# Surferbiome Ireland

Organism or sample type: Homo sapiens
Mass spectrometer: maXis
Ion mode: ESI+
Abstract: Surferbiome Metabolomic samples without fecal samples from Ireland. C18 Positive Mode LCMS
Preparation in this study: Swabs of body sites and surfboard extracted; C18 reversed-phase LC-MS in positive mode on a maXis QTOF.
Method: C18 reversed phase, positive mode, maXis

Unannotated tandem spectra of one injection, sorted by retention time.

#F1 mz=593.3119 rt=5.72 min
109.1004; 17 / 131.0718; 8 / 136.0684; 9 / 171.0982; 14 / 184.0721; 8 / 189.0227; 9 / 195.0996; 9 / 203.1892; 8 / 233.1520; 10 / 245.1304; 9
249.1145; 10 / 260.1491; 8 / 281.1349; 17 / 281.2630; 8 / 295.1984; 12 / 310.1522; 10 / 335.2142; 8 / 337.1042; 100 / 337.2366; 10 / 338.1098; 20
338.2356; 11 / 339.1132; 10 / 354.0920; 8 / 365.1350; 21 / 387.2207; 10 / 393.2531; 11 / 394.2945; 8 / 414.3166; 10 / 415.2353; 10 / 416.2318; 8
458.2354; 8 / 561.3645; 8 / 573.3378; 9 / 591.3101; 14 / 591.3887; 10 / 591.4155; 10

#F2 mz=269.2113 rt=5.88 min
85.9644; 34 / 87.0033; 34 / 91.0525; 64 / 93.0685; 37 / 98.9849; 89 / 100.9886; 31 / 109.1003; 37 / 111.1132; 33 / 112.1486; 33 / 119.0858; 57
121.1103; 39 / 123.1195; 32 / 127.0791; 34 / 133.1013; 33 / 137.1034; 33 / 141.1270; 34 / 151.1111; 52 / 153.0933; 37 / 153.1302; 44 / 156.0501; 32
159.1158; 36 / 162.1010; 43 / 162.1313; 41 / 169.1640; 35 / 183.1494; 32 / 211.1118; 47 / 215.1792; 32 / 217.1930; 94 / 218.1288; 32 / 223.2024; 51
233.1931; 56 / 235.2101; 76 / 243.1735; 33 / 249.2149; 34 / 251.2012; 100 / 253.2130; 49

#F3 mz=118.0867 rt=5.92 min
108.0171; 25 / 118.0877; 100

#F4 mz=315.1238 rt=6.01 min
105.0335; 14 / 149.0605; 100 / 150.0626; 19

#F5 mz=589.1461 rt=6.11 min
95.0832; 40 / 102.0647; 41 / 114.1403; 48 / 118.0900; 48 / 125.0925; 54 / 132.1024; 42 / 147.0785; 38 / 163.0768; 90 / 167.1096; 44 / 171.1007; 44
177.1651; 54 / 178.0207; 37 / 183.1225; 51 / 209.1215; 44 / 211.1484; 39 / 227.1266; 88 / 227.9396; 41 / 229.1416; 40 / 242.2824; 61 / 243.1270; 41
258.1522; 40 / 263.2392; 39 / 271.2132; 38 / 277.2150; 49 / 287.1373; 39 / 298.1681; 39 / 398.1641; 42 / 406.2767; 43 / 415.1797; 41 / 452.7583; 38
459.2357; 49 / 571.3334; 42 / 580.8992; 41 / 585.8890; 42 / 586.4589; 60 / 589.1524; 100

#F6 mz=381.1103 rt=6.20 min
99.0805; 10 / 122.1048; 11 / 123.1128; 6 / 133.0615; 13 / 133.1004; 8 / 135.0846; 4 / 155.1415; 7 / 157.0987; 7 / 170.1089; 7 / 171.0357; 6
173.0747; 9 / 177.1148; 11 / 199.1547; 7 / 207.1497; 7 / 214.1747; 6 / 231.9485; 7 / 265.2135; 10 / 275.2349; 7 / 283.1597; 9 / 286.2117; 10
297.2455; 10 / 319.2888; 9 / 327.1904; 10 / 335.2941; 10 / 339.1855; 4 / 345.2344; 9 / 361.2270; 15 / 362.2998; 15 / 363.2661; 6 / 363.3176; 10
363.3760; 9 / 364.1798; 7 / 365.3491; 10 / 379.2234; 11 / 379.2985; 9 / 381.1107; 100

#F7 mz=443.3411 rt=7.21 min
95.0883; 5 / 110.1160; 4 / 122.1004; 3 / 135.0809; 5 / 135.1140; 4 / 137.1285; 6 / 138.0955; 4 / 149.1301; 4 / 163.1470; 5 / 169.0994; 5
173.1342; 4 / 175.1322; 3 / 183.1213; 4 / 189.1403; 4 / 201.1289; 5 / 202.0942; 3 / 203.1759; 7 / 225.0781; 6 / 225.1304; 3 / 233.0807; 4
259.0350; 5 / 287.2026; 5 / 315.1000; 6 / 318.2456; 3 / 348.3812; 3 / 357.2937; 3 / 365.2733; 4 / 389.1703; 6 / 407.3295; 4 / 409.3395; 4
423.3508; 5 / 425.3373; 6 / 426.3389; 4 / 427.3565; 8 / 441.3196; 4 / 443.3360; 100

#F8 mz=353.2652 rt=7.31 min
87.0440; 7 / 98.9993; 3 / 102.0445; 4 / 111.1172; 4 / 115.1107; 4 / 117.0919; 8 / 121.1029; 3 / 139.1438; 3 / 143.0372; 4 / 147.1170; 8
157.0437; 4 / 157.0861; 4 / 163.1122; 3 / 181.1318; 3 / 185.1426; 4 / 195.0966; 3 / 205.1232; 6 / 221.0684; 3 / 225.0763; 4 / 253.0387; 4
261.2182; 4 / 264.0071; 4 / 264.2365; 4 / 269.1936; 3 / 280.0605; 4 / 295.1618; 4 / 301.2857; 4 / 303.2625; 3 / 322.3969; 3 / 331.3020; 4
334.3445; 4 / 335.1955; 3 / 338.3326; 3 / 339.2913; 4 / 351.1945; 3 / 353.2681; 100

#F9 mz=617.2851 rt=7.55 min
89.0586; 28 / 100.0882; 20 / 101.0635; 23 / 112.1170; 20 / 151.0929; 20 / 155.0697; 28 / 163.1123; 23 / 165.1241; 23 / 175.0916; 24 / 177.1102; 22
215.1445; 22 / 221.1340; 21 / 223.1334; 24 / 241.1782; 24 / 269.1352; 36 / 271.2652; 23 / 297.1633; 21 / 317.1666; 26 / 335.2165; 25 / 396.3653; 21
409.3304; 24 / 411.3223; 20 / 411.3652; 28 / 438.3418; 28 / 487.1683; 32 / 509.6824; 21 / 581.3654; 23 / 597.4503; 30 / 598.4557; 40 / 601.4050; 21
602.3800; 20 / 614.3348; 22 / 614.3859; 24 / 614.4846; 100 / 615.4246; 94 / 615.4874; 68

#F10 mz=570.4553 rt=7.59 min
89.0593; 16 / 99.0843; 17 / 101.0210; 15 / 113.0977; 18 / 116.0724; 19 / 118.0834; 18 / 127.1125; 18 / 132.9742; 19 / 133.0871; 34 / 139.0758; 17
147.0832; 17 / 149.0642; 17 / 157.1309; 16 / 181.1719; 17 / 189.0442; 16 / 225.1175; 16 / 245.0273; 17 / 285.1430; 16 / 309.1898; 27 / 313.2893; 17
318.7133; 17 / 327.0750; 18 / 365.1413; 19 / 371.2221; 30 / 405.3352; 18 / 469.3729; 16 / 517.4026; 17 / 533.3845; 16 / 537.4108; 19 / 550.4465; 17
553.3740; 18 / 553.4321; 45 / 554.4480; 28 / 555.4172; 20 / 567.3976; 21 / 570.4538; 100

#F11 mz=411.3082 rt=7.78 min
85.0966; 7 / 105.0687; 7 / 109.0671; 9 / 112.1170; 7 / 123.1150; 7 / 149.1372; 8 / 157.1014; 6 / 163.1453; 7 / 169.0967; 6 / 177.1117; 7
181.1212; 6 / 183.1493; 7 / 197.1260; 7 / 203.1409; 7 / 225.1660; 7 / 230.8750; 8 / 233.1610; 8 / 247.1635; 6 / 251.1799; 11 / 263.2263; 8
268.1674; 7 / 268.2814; 6 / 275.2414; 7 / 275.2645; 6 / 278.2407; 7 / 280.2370; 7 / 284.9016; 11 / 317.2496; 6 / 332.2544; 7 / 355.3301; 7
367.2321; 8 / 375.3175; 6 / 391.3158; 6 / 393.3553; 8 / 409.3416; 6 / 411.3087; 100

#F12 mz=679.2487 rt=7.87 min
111.0796; 5 / 117.0856; 4 / 127.1597; 4 / 130.8625; 4 / 133.0831; 4 / 143.1111; 5 / 173.1375; 4 / 195.9667; 4 / 219.1781; 4 / 233.0742; 5
233.1785; 5 / 242.1423; 4 / 243.0947; 5 / 264.1818; 5 / 296.3483; 5 / 317.2072; 4 / 337.1039; 69 / 338.0478; 5 / 338.1060; 24 / 365.1371; 100
365.1803; 6 / 366.1393; 18 / 367.1408; 5 / 382.4096; 4 / 403.2453; 4 / 421.3059; 5 / 434.7824; 4 / 437.3353; 7 / 444.2421; 4 / 530.8598; 4
594.3394; 4 / 607.8583; 4 / 650.9443; 4 / 669.9185; 5 / 677.4116; 10 / 677.4537; 18

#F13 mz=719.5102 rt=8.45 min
87.0441; 21 / 122.0631; 20 / 133.0873; 62 / 134.0885; 22 / 139.0817; 26 / 144.0735; 23 / 150.1002; 24 / 165.0889; 48 / 166.0925; 22 / 175.1337; 35
177.1118; 25 / 209.1056; 20 / 214.2650; 21 / 216.1459; 21 / 245.1895; 20 / 265.1669; 22 / 273.2205; 24 / 275.2330; 26 / 278.7020; 21 / 283.2618; 49
291.2313; 33 / 418.3768; 29 / 461.2104; 26 / 477.3614; 22 / 533.3362; 27 / 551.3029; 25 / 650.3953; 30 / 650.8966; 21 / 689.4902; 21 / 701.3923; 21
710.9998; 22 / 716.5297; 35 / 717.4677; 29 / 717.4774; 38 / 717.5375; 33 / 719.5046; 100

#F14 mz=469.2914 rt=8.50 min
87.0810; 32 / 89.0603; 32 / 95.0843; 26 / 105.0339; 28 / 107.0872; 30 / 111.0802; 50 / 113.0591; 58 / 125.0607; 30 / 127.8824; 26 / 133.0934; 34
135.1181; 27 / 147.1193; 29 / 149.0545; 32 / 153.0933; 35 / 157.1034; 27 / 159.1255; 34 / 166.0908; 27 / 168.0976; 40 / 213.1479; 50 / 214.1511; 58
221.1362; 41 / 252.1350; 28 / 296.2418; 33 / 312.1538; 27 / 337.3204; 31 / 364.1261; 30 / 401.2593; 27 / 408.3783; 26 / 415.4424; 26 / 435.3664; 38
437.3596; 26 / 451.3872; 49 / 451.3984; 37 / 455.3753; 30 / 467.3548; 27 / 469.2942; 100

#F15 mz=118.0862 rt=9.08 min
117.1019; 27 / 117.9432; 20 / 118.0869; 100 / 118.1193; 21

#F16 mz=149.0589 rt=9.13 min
105.0317; 50 / 124.0475; 24 / 124.9680; 14 / 149.0588; 100

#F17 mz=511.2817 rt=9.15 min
98.0661; 7 / 98.1055; 9 / 109.1003; 8 / 126.1017; 7 / 133.0890; 6 / 142.8425; 7 / 142.9384; 100 / 143.9422; 9 / 144.9335; 9 / 147.1171; 7
160.9516; 12 / 167.1045; 7 / 193.1166; 7 / 195.1040; 7 / 199.1434; 6 / 252.2017; 7 / 264.2626; 7 / 267.1593; 9 / 273.2104; 6 / 283.1774; 8
283.2232; 7 / 301.2066; 7 / 327.2227; 9 / 337.2187; 7 / 366.1436; 7 / 437.3810; 7 / 463.0048; 8 / 470.3378; 18 / 477.4445; 7 / 508.3940; 7
508.4490; 8 / 508.5745; 7 / 508.8615; 7 / 509.4550; 8 / 509.5855; 7 / 511.2817; 18

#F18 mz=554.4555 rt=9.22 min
93.0678; 5 / 95.0882; 6 / 109.0775; 4 / 109.1003; 10 / 111.0671; 4 / 119.0836; 4 / 123.1195; 7 / 137.1301; 7 / 142.9387; 11 / 162.1324; 5
163.0844; 4 / 163.1631; 5 / 170.1158; 5 / 175.1458; 4 / 177.1175; 5 / 180.1010; 5 / 188.1348; 8 / 210.1877; 6 / 216.9238; 4 / 228.1527; 4
236.1979; 12 / 237.1869; 4 / 262.2520; 4 / 280.1891; 12 / 319.2285; 5 / 327.2156; 4 / 418.3312; 4 / 430.3300; 4 / 510.4639; 9 / 511.2805; 5
513.2814; 6 / 516.4813; 5 / 534.4846; 6 / 538.4344; 4 / 551.4830; 5 / 554.4565; 100

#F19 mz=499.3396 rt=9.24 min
86.0971; 3 / 97.0999; 3 / 106.0531; 3 / 135.1169; 3 / 153.1252; 2 / 159.1007; 2 / 175.1099; 3 / 191.1437; 3 / 205.9783; 3 / 226.9494; 3
229.1987; 3 / 229.7467; 3 / 233.0802; 3 / 260.0175; 2 / 268.2553; 2 / 286.0973; 2 / 297.1255; 3 / 302.8510; 2 / 313.3036; 3 / 332.8561; 2
355.1848; 2 / 357.3121; 3 / 363.9673; 2 / 365.1324; 3 / 366.1511; 3 / 389.3208; 2 / 411.3648; 4 / 415.0216; 3 / 437.0525; 3 / 457.2782; 3
496.3969; 2 / 496.4322; 2 / 496.4632; 2 / 497.3095; 3 / 497.4128; 6 / 499.3399; 100

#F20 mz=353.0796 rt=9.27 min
111.1174; 9 / 152.1038; 15 / 190.0983; 15 / 211.1167; 4 / 217.0821; 14 / 226.9564; 11 / 230.1328; 16 / 233.0914; 8 / 242.1672; 19 / 267.1660; 14
285.2610; 15 / 297.2148; 9 / 305.2498; 9 / 313.1948; 9 / 314.2159; 12 / 334.3103; 16 / 336.1939; 9 / 347.8470; 5 / 351.0911; 9 / 351.1730; 13
351.2139; 100 / 353.0784; 29

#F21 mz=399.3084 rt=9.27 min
113.0599; 5 / 117.0921; 5 / 127.0747; 8 / 147.1148; 9 / 157.0988; 3 / 160.0676; 4 / 197.2239; 8 / 203.0674; 7 / 211.8192; 4 / 243.1891; 9
252.0661; 8 / 278.2475; 5 / 283.8593; 4 / 291.2649; 6 / 297.1566; 7 / 299.1611; 9 / 329.0810; 9 / 331.2445; 4 / 337.1064; 8 / 340.2261; 3
352.2728; 6 / 368.6852; 4 / 383.2616; 5 / 396.9950; 6 / 397.1614; 13 / 397.2285; 7 / 397.3057; 7 / 397.3635; 7 / 399.3093; 100

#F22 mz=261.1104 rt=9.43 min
123.1218; 4 / 125.0327; 2 / 125.1016; 5 / 133.1029; 13 / 138.1026; 3 / 150.0979; 1 / 154.0888; 8 / 161.1358; 6 / 163.9489; 1 / 174.1278; 5
183.0394; 1 / 192.0631; 4 / 197.0370; 4 / 202.1000; 5 / 205.1322; 4 / 207.1414; 5 / 217.1877; 5 / 225.1151; 6 / 227.1633; 8 / 232.0215; 1
234.1367; 6 / 261.1106; 100

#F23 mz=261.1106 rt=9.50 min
97.0647; 7 / 137.0950; 5 / 160.0875; 7 / 169.0889; 7 / 172.8210; 11 / 184.0974; 8 / 202.0939; 9 / 210.8595; 26 / 217.0818; 6 / 217.1082; 6
218.0377; 7 / 218.1433; 2 / 221.0182; 4 / 221.0566; 5 / 225.1480; 5 / 227.1628; 6 / 243.1671; 8 / 259.0791; 5 / 259.1143; 6 / 259.2007; 6
261.1092; 100

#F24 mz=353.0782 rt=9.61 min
151.1026; 12 / 158.9753; 7 / 163.1529; 12 / 173.1531; 5 / 174.1669; 15 / 175.9553; 17 / 205.2172; 6 / 216.8857; 14 / 216.9208; 8 / 226.9143; 17
226.9502; 28 / 235.1076; 13 / 239.0958; 14 / 255.1714; 13 / 258.1361; 12 / 269.9738; 13 / 274.7832; 8 / 277.1409; 16 / 283.0558; 15 / 292.1270; 13
295.0117; 10 / 304.1634; 10 / 307.2636; 10 / 311.1715; 13 / 317.1222; 16 / 317.9014; 4 / 333.1644; 14 / 334.3133; 18 / 335.1902; 12 / 337.1310; 15
337.2551; 16 / 351.1162; 15 / 351.1706; 18 / 351.2149; 100 / 353.0782; 34

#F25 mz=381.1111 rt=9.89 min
86.0971; 26 / 87.0423; 11 / 138.1071; 22 / 151.0978; 37 / 158.9679; 33 / 202.1676; 34 / 203.1354; 27 / 208.1723; 35 / 211.9291; 13 / 213.1172; 33
215.0892; 17 / 223.1720; 24 / 242.9225; 22 / 243.9398; 28 / 247.1074; 28 / 248.1334; 23 / 252.1765; 30 / 255.1556; 28 / 258.0086; 36 / 277.1444; 20
281.9335; 35 / 299.0510; 21 / 311.2559; 17 / 312.0384; 16 / 312.9239; 18 / 321.1421; 28 / 331.1865; 16 / 338.0991; 37 / 339.1233; 16 / 340.2003; 18
340.7212; 13 / 369.0669; 20 / 379.1747; 12 / 379.2095; 35 / 379.2676; 29 / 381.1117; 100

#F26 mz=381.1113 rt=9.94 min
106.9539; 78 / 174.9374; 56 / 184.9837; 42 / 195.1254; 77 / 196.1258; 16 / 216.9272; 52 / 230.0547; 62 / 232.1095; 17 / 232.1307; 54 / 242.9288; 63
243.9371; 63 / 276.8538; 65 / 312.0390; 52 / 319.6803; 7 / 320.1568; 42 / 335.2766; 52 / 345.7524; 100 / 361.2277; 17 / 362.1766; 37 / 363.3086; 51
365.2093; 53 / 379.0671; 63 / 379.1793; 80 / 379.2606; 81 / 379.3574; 48

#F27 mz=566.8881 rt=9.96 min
90.9751; 62 / 106.9496; 60 / 107.0895; 57 / 176.0709; 48 / 206.1496; 69 / 213.1259; 42 / 218.8899; 32 / 226.9503; 38 / 252.1134; 39 / 252.1513; 32
259.1177; 44 / 269.2429; 34 / 282.2807; 28 / 289.0267; 34 / 294.9393; 46 / 295.1553; 31 / 310.3063; 33 / 337.1079; 45 / 350.8974; 37 / 356.9255; 40
357.0719; 32 / 359.8909; 29 / 362.9271; 46 / 381.1087; 52 / 403.0180; 35 / 430.9075; 100 / 432.8450; 32 / 434.8324; 62 / 449.8489; 38 / 453.0461; 30
455.3380; 33 / 499.3421; 42 / 544.1879; 48 / 547.3364; 38 / 564.3749; 38 / 564.4092; 34

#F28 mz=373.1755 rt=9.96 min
90.9719; 24 / 91.9824; 37 / 158.9704; 27 / 173.9624; 16 / 174.1145; 37 / 195.1412; 29 / 206.9181; 20 / 215.0892; 21 / 224.8842; 17 / 226.9492; 41
230.1357; 12 / 236.0902; 24 / 236.9051; 17 / 237.9172; 25 / 246.9575; 17 / 259.0282; 26 / 260.9063; 14 / 262.9105; 13 / 263.1555; 23 / 265.1424; 22
267.0100; 31 / 274.1346; 20 / 276.8963; 14 / 304.8846; 25 / 306.8945; 100 / 308.8723; 15 / 310.8703; 13 / 312.1438; 6 / 313.1702; 19 / 314.1876; 20
315.1785; 25 / 321.8764; 22 / 330.3045; 5 / 371.1855; 25 / 371.2633; 25

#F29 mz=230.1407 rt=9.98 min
99.0528; 10 / 107.0483; 7 / 109.0629; 5 / 116.0939; 11 / 121.1467; 7 / 121.9708; 7 / 124.0850; 8 / 125.9834; 7 / 134.0700; 9 / 144.9623; 11
145.9813; 9 / 148.9916; 5 / 149.9808; 8 / 150.0611; 6 / 150.9536; 7 / 151.0367; 8 / 159.9644; 4 / 160.9867; 5 / 165.9681; 7 / 170.9577; 7
186.9675; 8 / 187.1299; 7 / 187.9855; 7 / 188.9734; 3 / 189.1133; 8 / 196.0920; 8 / 196.1811; 8 / 208.9905; 4 / 225.7437; 5 / 225.8257; 3
230.1404; 100

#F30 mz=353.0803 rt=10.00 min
76.0224; 8 / 115.1088; 8 / 130.9695; 23 / 156.8697; 19 / 195.9976; 35 / 226.1278; 16 / 230.1412; 22 / 230.1721; 16 / 232.7790; 12 / 250.9472; 16
265.0325; 19 / 271.0662; 12 / 284.0270; 16 / 284.8819; 17 / 294.8756; 11 / 300.9173; 22 / 311.0178; 15 / 312.8680; 14 / 314.2019; 13 / 333.2121; 17
333.9128; 18 / 347.7953; 8 / 351.1621; 18 / 351.2031; 40 / 353.0779; 100

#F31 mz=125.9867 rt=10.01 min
84.9605; 100 / 88.9357; 27 / 89.9293; 20 / 107.0587; 33 / 108.0462; 31 / 109.0755; 29 / 117.9347; 38 / 125.9843; 40

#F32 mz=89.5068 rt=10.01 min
79.0193; 49 / 85.9110; 23 / 86.0032; 25 / 86.0204; 21 / 87.0052; 100
